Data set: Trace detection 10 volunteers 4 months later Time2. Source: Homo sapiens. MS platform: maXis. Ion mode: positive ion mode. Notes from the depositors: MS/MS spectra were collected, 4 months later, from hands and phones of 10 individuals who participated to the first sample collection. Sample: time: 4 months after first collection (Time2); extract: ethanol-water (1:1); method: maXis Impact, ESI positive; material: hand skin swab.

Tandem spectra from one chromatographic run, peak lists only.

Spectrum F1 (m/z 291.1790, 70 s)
strong (>30%): 157.084
medium (5-30%): 86.062 158.091 167.069 176.056 193.119 201.115 210.971 212.053 212.993 236.064 245.184 258.060 267.063 273.196 274.098

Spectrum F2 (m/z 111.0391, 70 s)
strong (>30%): 80.016 87.006 88.028 92.950 97.025 99.015 100.016 100.029 101.030 107.013 109.040
medium (5-30%): 98.916

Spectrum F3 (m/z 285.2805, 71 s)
strong (>30%): 85.103 96.086 113.058 150.136 154.078 154.939 157.088 163.151 181.013 181.144 192.887 206.042 211.066 229.036 229.108 237.023 241.036 253.036 256.888 260.961 265.080 266.253 269.116 271.026 275.098 285.282
medium (5-30%): 116.975 211.101 222.238 243.224 245.168 252.875 256.263 258.041
weak (<5%): 229.835

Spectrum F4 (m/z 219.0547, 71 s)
strong (>30%): 112.991 173.044 191.061 219.055
medium (5-30%): 99.043 99.081 105.030 115.006 121.028 123.068 125.951 131.999 133.012 136.086 149.131 157.079 162.006 170.089 171.030 174.047 175.057 176.952 180.949 181.080 183.048 186.207 189.036 198.045 201.144 202.071 207.926 209.072 210.035 210.962 211.069

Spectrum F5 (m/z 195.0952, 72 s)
strong (>30%): 113.073 118.099 130.961 133.089 135.924 152.954 152.974 154.017 163.021 173.085 179.071 188.998 191.138 195.095
medium (5-30%): 154.969 167.025 168.006 174.978

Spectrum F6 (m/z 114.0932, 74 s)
strong (>30%): 113.971 114.094
medium (5-30%): 113.063 114.072 114.151

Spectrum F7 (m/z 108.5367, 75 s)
strong (>30%): 77.998 87.004 96.032
medium (5-30%): 79.015

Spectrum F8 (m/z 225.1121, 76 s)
strong (>30%): 109.102 113.964 117.979 127.980 136.075 140.995 143.956 143.997 157.886 159.969 161.967 162.009 167.020 175.086 179.071 179.975 181.063 182.997 184.983 189.083 197.071 200.986 206.062 207.981 209.120
medium (5-30%): 121.021 135.030 209.159

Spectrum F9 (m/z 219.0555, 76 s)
strong (>30%): 84.959 125.987 131.004 132.001 135.929 161.994 173.052 183.099 185.057 191.058 192.062 201.152 219.053
medium (5-30%): 98.980 105.033 133.021 138.985 142.095 147.031 157.095 160.992 172.133 176.120 177.003 179.066 183.159 196.067 203.107 209.064 210.090

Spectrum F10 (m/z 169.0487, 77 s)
strong (>30%): 160.069 169.047
medium (5-30%): 79.058 99.039 122.028 125.984 127.045 128.953 128.984 131.022 139.037 139.060 144.982 146.026 146.990 151.086 151.108 154.039
weak (<5%): 92.031

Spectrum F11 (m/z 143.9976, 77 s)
strong (>30%): 84.958 104.007 122.018 125.097 125.990 126.974 142.092 143.997
medium (5-30%): 126.094 133.977

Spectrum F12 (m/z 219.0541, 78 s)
strong (>30%): 115.005 125.032 125.983 171.032 173.027 174.052 174.071 175.080 181.074 183.140 186.038 187.025 187.044 188.066 189.036 189.998 191.059 195.015 195.051 201.005 201.155 208.067 219.052
medium (5-30%): 158.958 189.921 201.228

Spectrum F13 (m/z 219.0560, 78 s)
strong (>30%): 191.061 209.073 219.053
medium (5-30%): 87.097 106.068 115.005 115.961 124.121 127.113 139.013 139.032 141.003 150.012 153.104 154.128 163.108 171.035 173.042 174.110 175.007 177.085 178.999 187.077 188.973 189.041 191.884 192.933 194.110 195.012 195.043 197.018 198.020 201.045 203.062 206.073 210.142

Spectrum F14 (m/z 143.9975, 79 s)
strong (>30%): 84.957 97.107 104.008 122.024 125.990 127.075 131.974 144.000

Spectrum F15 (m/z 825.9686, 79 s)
strong (>30%): 825.963
medium (5-30%): 239.905 245.907 249.116 256.123 263.901 264.885 297.985 302.942 357.818 361.956 365.345 366.929 373.081 374.828 394.828 449.922 461.046 462.872 481.044 509.996 528.526 545.103 581.939 583.923 586.923 587.965 600.111 620.034 637.460 657.059 673.950 685.495 695.956 822.037 823.002

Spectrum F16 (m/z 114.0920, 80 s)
strong (>30%): 114.093
medium (5-30%): 85.014 98.026

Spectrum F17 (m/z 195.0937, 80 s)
strong (>30%): 119.000 128.991 129.981 138.058 146.053 154.964 167.025 170.053 175.001 177.095 195.093
medium (5-30%): 107.089 116.006 159.074 177.164 182.104 190.992

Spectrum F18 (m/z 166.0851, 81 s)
strong (>30%): 84.960 125.987 143.997
medium (5-30%): 102.965 115.031 118.946 121.046 130.965 132.054 146.976 148.113 149.097 157.025 162.996 166.088
weak (<5%): 136.872

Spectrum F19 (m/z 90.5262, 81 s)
strong (>30%): 79.017 88.023
medium (5-30%): 88.077

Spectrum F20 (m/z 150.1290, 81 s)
strong (>30%): 150.129
medium (5-30%): 99.007 105.040 130.988 132.005 135.105 140.987 148.042
weak (<5%): 88.015 113.966 116.973 122.020 126.972 128.019 129.052 130.963 131.969 134.049 135.041 136.103

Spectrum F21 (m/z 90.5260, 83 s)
strong (>30%): 79.018 88.024
medium (5-30%): 79.003 89.004

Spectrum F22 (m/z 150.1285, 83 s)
strong (>30%): 150.128
medium (5-30%): 110.007 128.022 132.002 135.100 140.045
weak (<5%): 82.017 85.920 94.030 99.005 104.012 109.096 114.903 116.006 124.015 130.966 131.978

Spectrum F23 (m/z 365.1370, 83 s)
strong (>30%): 117.050 180.109 207.106 209.128 216.897 222.864 233.090 242.043 243.107 246.129 270.948 279.137 302.022 321.212 323.234 339.222 341.233 344.172 349.141 363.215 365.137
medium (5-30%): 199.035 203.076 219.051 301.109 303.175 317.194 318.031 363.078
weak (<5%): 228.807 285.154

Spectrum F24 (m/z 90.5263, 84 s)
strong (>30%): 79.020 87.864 88.024
medium (5-30%): 87.982

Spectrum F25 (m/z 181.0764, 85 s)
strong (>30%): 95.973 97.970 97.990 108.959 111.980 113.961 115.982 129.039 138.065 138.969 139.037 139.967 140.001 141.962 148.020 156.016 158.971 159.969 161.063 163.945 177.973
medium (5-30%): 116.045 125.050 160.205 163.087

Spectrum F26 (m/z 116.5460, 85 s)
strong (>30%): 74.926 105.035 114.042

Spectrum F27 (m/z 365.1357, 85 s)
strong (>30%): 113.060 231.107 313.265 359.171 365.135
medium (5-30%): 113.132 158.059 169.190 194.085 229.099 231.170 253.011 277.085 279.170 283.121 290.037 291.973 303.296 305.240 309.021 321.162 324.835 327.056 342.134 346.999 347.314 359.247 363.389

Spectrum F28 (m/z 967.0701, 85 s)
strong (>30%): 319.122 397.975 449.370 478.189 922.020 923.001 923.055 952.015
medium (5-30%): 157.085 299.940 337.943 339.940 460.957 565.972 570.251 578.555 633.377 660.396 677.982 693.486 716.871 729.916 751.331 773.958 789.986 922.092 930.171
weak (<5%): 826.884

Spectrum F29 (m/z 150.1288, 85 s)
strong (>30%): 150.129
medium (5-30%): 132.002 135.109
weak (<5%): 89.060 90.979 106.033 110.013 128.021 132.979 133.975 146.031

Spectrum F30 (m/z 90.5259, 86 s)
strong (>30%): 79.017 88.025

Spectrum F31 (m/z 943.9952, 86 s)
strong (>30%): 943.997
medium (5-30%): 223.135 279.013 371.358 395.481 404.488 412.897 424.474 469.137 507.384 522.905 528.463 549.065 567.189 587.565 600.863 625.970 657.963 677.003 677.953 695.458 720.638 769.960 775.747 784.614 796.988 811.158 830.998 923.028 928.896 940.984 941.983
weak (<5%): 383.439 566.985 755.001 937.200

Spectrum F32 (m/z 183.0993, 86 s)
strong (>30%): 97.969 141.961 183.101
medium (5-30%): 81.070 83.080 95.049 98.972 99.005 113.976 117.979 118.944 120.062 123.077 124.084 126.971 132.049 137.024 143.955 144.927 147.041 153.040 157.060 158.014 159.973 159.999 161.943 161.966 161.989 162.009 165.094 165.122 179.983 181.026

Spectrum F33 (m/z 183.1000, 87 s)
strong (>30%): 183.100
medium (5-30%): 97.968 98.966 99.964 101.952 109.023 113.960 115.970 116.072 117.976 123.044 125.048 126.971 127.979 131.976 139.986 140.041 140.995 141.957 142.968 143.961 143.993 146.017 154.989 159.967 160.084 161.967 165.052 165.092 166.066 166.953 166.976 167.033 170.058 179.989
weak (<5%): 120.060

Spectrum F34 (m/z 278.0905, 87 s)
strong (>30%): 88.051 112.995 115.003 149.011 158.096 173.044 190.951 191.023 209.035 209.061 219.013 219.050 220.056 237.066 238.065 253.990 258.245 261.122
medium (5-30%): 158.961 189.042 190.223 196.985 201.036 219.071 233.065 251.803 262.068

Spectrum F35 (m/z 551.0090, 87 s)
strong (>30%): 119.955 223.051 229.922 245.876 254.152 263.104 281.108 307.270 321.933 338.114 365.130 367.204 371.960 393.311 415.327 432.015 454.930 470.983 472.985 501.939 504.331 519.007 526.983 527.990 529.007 529.501 530.473 536.997 537.491 538.008 539.002 539.523 547.526
medium (5-30%): 335.098 431.159 490.016

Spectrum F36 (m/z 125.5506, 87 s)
strong (>30%): 83.100 84.063 84.959 99.045 102.972
medium (5-30%): 88.026

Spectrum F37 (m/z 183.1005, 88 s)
strong (>30%): 183.100
medium (5-30%): 84.039 85.062 90.948 97.969 99.047 99.978 113.964 117.979 120.064 122.037 123.084 139.069 140.963 141.001 141.962 142.955 142.988 143.959 143.999 149.024 152.037 155.103 159.059 159.970 161.968 162.052 165.097 166.077
weak (<5%): 128.980 134.905 140.984 143.118 167.012

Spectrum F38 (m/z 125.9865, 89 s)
strong (>30%): 84.961 88.026 97.062 97.990 102.967 106.021 107.093 115.026 115.050 124.035 125.987
medium (5-30%): 96.061 116.912

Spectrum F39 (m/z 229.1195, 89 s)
strong (>30%): 118.086 183.113 186.982 211.106 229.117
medium (5-30%): 84.046 95.084 100.992 115.041 115.083 116.072 117.076 139.972 142.991 163.958 169.965 170.110 184.105 184.124 187.927 189.020 189.040 195.121 197.122 199.049 201.045 204.975 205.044 207.133 210.988 212.097 212.166 213.077 215.002 220.039 221.221

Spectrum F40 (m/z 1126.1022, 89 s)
strong (>30%): 188.072 205.098 206.097 922.003 923.014
medium (5-30%): 133.083 146.063 157.087 159.096 188.110 189.072 207.099 410.857 451.953 463.010 532.473 545.954 566.962 597.978 655.958 666.562 673.708 675.574 678.972 742.932 760.035 766.011 789.973 791.010 819.176 838.934 887.941 922.943 937.785 943.957 1002.196
